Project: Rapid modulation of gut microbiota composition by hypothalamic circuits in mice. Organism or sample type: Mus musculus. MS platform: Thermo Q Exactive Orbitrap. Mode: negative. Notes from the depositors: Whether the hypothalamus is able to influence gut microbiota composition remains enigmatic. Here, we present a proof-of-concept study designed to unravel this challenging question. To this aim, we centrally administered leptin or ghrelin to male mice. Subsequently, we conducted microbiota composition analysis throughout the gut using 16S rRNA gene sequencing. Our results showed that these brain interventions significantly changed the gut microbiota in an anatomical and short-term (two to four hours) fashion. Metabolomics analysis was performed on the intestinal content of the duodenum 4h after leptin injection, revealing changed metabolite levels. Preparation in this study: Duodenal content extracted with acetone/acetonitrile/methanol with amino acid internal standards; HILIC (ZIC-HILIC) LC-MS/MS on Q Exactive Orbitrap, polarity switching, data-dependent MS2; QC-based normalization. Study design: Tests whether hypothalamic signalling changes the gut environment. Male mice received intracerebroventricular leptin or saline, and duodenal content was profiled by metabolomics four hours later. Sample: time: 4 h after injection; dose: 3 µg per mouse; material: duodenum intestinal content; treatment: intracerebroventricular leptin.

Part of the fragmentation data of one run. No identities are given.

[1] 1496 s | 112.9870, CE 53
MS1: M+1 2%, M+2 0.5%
large, 50-100%:
68.996
small, 0-10%:
112.988

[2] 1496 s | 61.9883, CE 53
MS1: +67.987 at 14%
large, 50-100%:
61.988

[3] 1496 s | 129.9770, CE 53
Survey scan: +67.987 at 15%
large, 50-100%:
61.988
small, 0-10%:
63.622, 67.442, 70.867

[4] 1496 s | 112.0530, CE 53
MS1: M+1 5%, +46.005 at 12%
large, 50-100%:
112.053
medium, 10-50%:
91.991
small, 0-10%:
54.769, 62.264, 87.004

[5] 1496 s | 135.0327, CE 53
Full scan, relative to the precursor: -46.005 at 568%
large, 50-100%:
92.026, 135.033
medium, 10-50%:
65.015, 66.010, 89.025
small, 0-10%:
120.129

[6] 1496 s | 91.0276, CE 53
large, 50-100%:
54.989, 57.921, 59.910, 61.954, 66.964, 71.019, 71.997, 72.940, 72.945, 77.011, 79.963, 80.919, 86.984, 89.066

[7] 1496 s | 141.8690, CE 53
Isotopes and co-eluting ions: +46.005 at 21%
large, 50-100%:
60.121, 63.238, 64.858, 70.956, 74.840, 84.678, 91.991, 95.627, 141.870

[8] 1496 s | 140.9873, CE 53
large, 50-100%:
75.387, 91.990
medium, 10-50%:
53.837, 100.724, 119.685, 128.979

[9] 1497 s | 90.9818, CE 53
large, 50-100%:
51.387, 52.467, 61.901, 64.511, 80.850, 82.404

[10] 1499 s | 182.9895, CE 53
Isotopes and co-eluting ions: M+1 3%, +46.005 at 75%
large, 50-100%:
68.996
medium, 10-50%:
112.987

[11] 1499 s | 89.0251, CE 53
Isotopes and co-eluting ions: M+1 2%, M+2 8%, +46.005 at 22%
large, 50-100%:
89.025
small, 0-10%:
71.014, 74.778, 86.582

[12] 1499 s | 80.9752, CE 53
large, 50-100%:
61.671, 62.582, 66.782

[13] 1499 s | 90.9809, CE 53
large, 50-100%:
50.358, 53.850

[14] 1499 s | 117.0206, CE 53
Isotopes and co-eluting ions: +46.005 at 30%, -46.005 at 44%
large, 50-100%:
73.030
medium, 10-50%:
91.992, 99.927

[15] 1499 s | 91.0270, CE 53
large, 50-100%:
60.546, 79.597, 85.992

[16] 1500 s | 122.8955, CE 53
large, 50-100%:
91.990, 105.187, 108.258, 108.450, 108.921
medium, 10-50%:
60.931

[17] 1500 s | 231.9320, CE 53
large, 50-100%:
61.988
medium, 10-50%:
58.420, 58.624, 92.366, 95.530, 125.677, 186.616
small, 0-10%:
57.787, 76.158, 84.263

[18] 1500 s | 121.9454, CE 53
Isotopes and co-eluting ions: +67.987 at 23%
large, 50-100%:
61.988
medium, 10-50%:
66.035, 91.992, 94.031, 100.965
small, 0-10%:
64.067

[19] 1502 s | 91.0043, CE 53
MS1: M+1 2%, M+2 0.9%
large, 50-100%:
61.929, 69.561, 74.548, 84.787, 86.721

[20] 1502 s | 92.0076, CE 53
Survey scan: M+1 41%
large, 50-100%:
61.998, 63.542, 64.520

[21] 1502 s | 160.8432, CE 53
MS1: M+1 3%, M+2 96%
large, 50-100%:
160.843
small, 0-10%:
57.185, 61.710, 64.273, 67.690, 71.260, 72.311, 73.030, 77.330, 91.990, 105.154, 109.832

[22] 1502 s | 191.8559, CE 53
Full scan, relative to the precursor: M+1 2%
large, 50-100%:
61.988
medium, 10-50%:
145.864, 163.874
small, 0-10%:
51.650, 60.856

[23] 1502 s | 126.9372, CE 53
large, 50-100%:
82.947
medium, 10-50%:
91.991
small, 0-10%:
112.127

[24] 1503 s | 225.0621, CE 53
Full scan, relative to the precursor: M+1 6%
large, 50-100%:
61.988, 104.929
medium, 10-50%:
64.915, 87.926, 104.846

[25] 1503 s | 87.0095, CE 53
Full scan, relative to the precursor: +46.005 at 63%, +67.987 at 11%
large, 50-100%:
64.302, 87.010

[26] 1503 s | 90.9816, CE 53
large, 50-100%:
54.601, 54.949, 59.985, 73.793, 86.253

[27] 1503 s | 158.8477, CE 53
large, 50-100%:
158.848
medium, 10-50%:
58.826, 72.297, 83.212, 87.540, 91.993, 95.200, 111.821, 119.251

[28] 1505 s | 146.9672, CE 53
large, 50-100%:
61.988

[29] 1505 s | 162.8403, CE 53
large, 50-100%:
162.841
medium, 10-50%:
61.988
small, 0-10%:
52.270, 91.990, 97.354

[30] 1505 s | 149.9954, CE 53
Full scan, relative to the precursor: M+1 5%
large, 50-100%:
75.420, 91.993, 93.562, 95.557, 149.996
medium, 10-50%:
58.585, 74.218, 80.416, 88.025
